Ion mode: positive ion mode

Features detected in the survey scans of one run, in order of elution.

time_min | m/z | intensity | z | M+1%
2.75 | 588.270 | 3.5e3 | 1 | 34
2.76 | 300.199 | 1.3e4 | 2 | 35
2.76 | 263.138 | 7.2e3 | - | -
2.76 | 566.832 | 6.6e3 | 2 | 53
2.76 | 538.531 | 5.7e3 | 2 | 82
2.76 | 384.755 | 4.9e3 | 2 | 43
2.76 | 177.949 | 4.1e3 | - | -
2.76 | 525.669 | 1.4e4 | - | -
2.76 | 657.078 | 1.2e4 | 2 | 40
2.76 | 343.540 | 1.1e4 | 3 | 57
2.76 | 656.828 | 7.9e3 | 2 | 118
2.76 | 365.867 | 7.7e3 | 3 | 66
2.76 | 418.554 | 6.9e3 | 3 | 56
2.76 | 360.236 | 5.2e3 | - | -
2.76 | 514.801 | 4.1e3 | 2 | 67
2.76 | 596.648 | 4.0e3 | 3 | 100
2.77 | 525.867 | 1.8e4 | - | -
2.77 | 526.066 | 1.4e4 | - | -
2.77 | 343.129 | 7.0e3 | - | -
2.77 | 239.966 | 6.8e3 | 1 | 19
2.77 | 507.935 | 6.0e3 | 3 | 88
2.77 | 526.468 | 4.3e3 | - | -
2.77 | 381.456 | 3.6e3 | - | -
2.78 | 793.442 | 7.5e3 | 1 | 40
2.78 | 526.266 | 6.6e3 | - | -
2.78 | 536.788 | 5.6e3 | - | -
2.78 | 680.359 | 5.2e3 | - | -
2.78 | 381.205 | 4.6e3 | 2 | 38
2.78 | 356.684 | 4.6e3 | - | -
2.78 | 511.296 | 4.4e3 | 2 | 56
2.78 | 536.535 | 3.9e3 | 2 | 82
2.78 | 413.683 | 3.6e3 | 2 | 42
2.78 | 248.223 | 1.5e4 | - | -
2.78 | 544.628 | 1.4e4 | 3 | 81
2.78 | 416.200 | 1.1e4 | 2 | 45
2.79 | 663.884 | 1.3e4 | 2 | 67
2.79 | 455.576 | 7.0e3 | 3 | 66
2.79 | 882.568 | 4.7e3 | 1 | 49
2.79 | 657.834 | 4.4e3 | 2 | 63
2.79 | 420.763 | 5.9e3 | 2 | 42
2.79 | 441.786 | 5.5e3 | 2 | 48
2.79 | 245.138 | 4.1e3 | - | -
2.79 | 375.222 | 3.4e3 | - | -
2.80 | 236.999 | 4.3e3 | - | -
2.80 | 501.288 | 2.0e4 | 2 | 51
2.80 | 347.175 | 4.8e3 | 3 | 59
2.80 | 589.782 | 4.6e3 | 2 | 95
2.80 | 257.975 | 4.5e3 | - | -
2.80 | 590.034 | 4.1e3 | - | -
2.80 | 520.259 | 3.8e3 | 2 | 69
2.80 | 476.561 | 3.5e3 | 3 | 56
2.81 | 250.605 | 1.0e4 | - | -
2.81 | 422.734 | 9.5e3 | 2 | 47
2.81 | 447.597 | 7.4e3 | 3 | 70
2.81 | 530.756 | 6.7e3 | 2 | 85
2.81 | 664.895 | 4.0e3 | 2 | 49
2.81 | 472.774 | 3.8e3 | 2 | 59
2.81 | 670.895 | 3.5e3 | 2 | 79
2.81 | 680.331 | 3.8e3 | 2 | 68
2.82 | 434.232 | 7.4e3 | - | -
2.82 | 433.981 | 6.8e3 | 2 | 47
2.82 | 529.294 | 3.5e3 | 2 | 64
2.82 | 123.040 | 1.3e4 | - | -
2.82 | 578.304 | 1.2e4 | 3 | 98
2.82 | 405.687 | 3.4e3 | - | -
2.83 | 521.781 | 7.0e3 | 2 | 54
2.83 | 257.979 | 4.6e3 | - | -
2.83 | 481.261 | 2.7e4 | 1 | 19
2.83 | 446.731 | 4.5e3 | - | -
2.83 | 670.318 | 4.3e3 | 2 | 60
2.83 | 561.329 | 4.0e3 | 1 | 42
2.84 | 498.945 | 1.3e4 | 3 | 77
2.84 | 747.912 | 5.9e3 | 2 | 81
2.84 | 477.306 | 5.8e3 | - | -
2.84 | 459.277 | 5.0e3 | - | -
2.84 | 511.596 | 4.4e3 | 3 | 74
2.84 | 690.360 | 3.8e3 | 2 | 66
2.84 | 255.945 | 1.5e4 | - | -
2.86 | 565.605 | 1.2e4 | 3 | 80
2.86 | 554.267 | 3.8e3 | 3 | 74
2.87 | 500.192 | 1.6e4 | 2 | 49
2.87 | 333.797 | 1.2e4 | 3 | 48
2.87 | 961.424 | 1.1e4 | 1 | 46
2.87 | 565.312 | 9.6e3 | - | -
2.87 | 479.234 | 6.4e3 | - | -
2.87 | 777.862 | 4.9e3 | 2 | 90
2.87 | 492.205 | 4.3e3 | 2 | 50
2.87 | 519.164 | 4.0e3 | - | -
2.87 | 346.447 | 3.6e3 | - | -
2.87 | 625.664 | 2.0e4 | 3 | 105
2.87 | 481.219 | 1.1e4 | 2 | 49
2.87 | 470.252 | 1.1e4 | - | -
2.87 | 804.368 | 7.7e3 | 2 | 84
2.87 | 501.602 | 6.9e3 | 3 | 74
2.87 | 478.986 | 5.8e3 | 2 | 60
2.87 | 531.256 | 5.6e3 | 3 | 94
2.87 | 454.577 | 4.4e3 | 3 | 53
2.87 | 638.312 | 3.8e3 | 3 | 100
2.88 | 536.583 | 2.7e4 | 3 | 86
2.88 | 322.351 | 7.8e3 | - | -
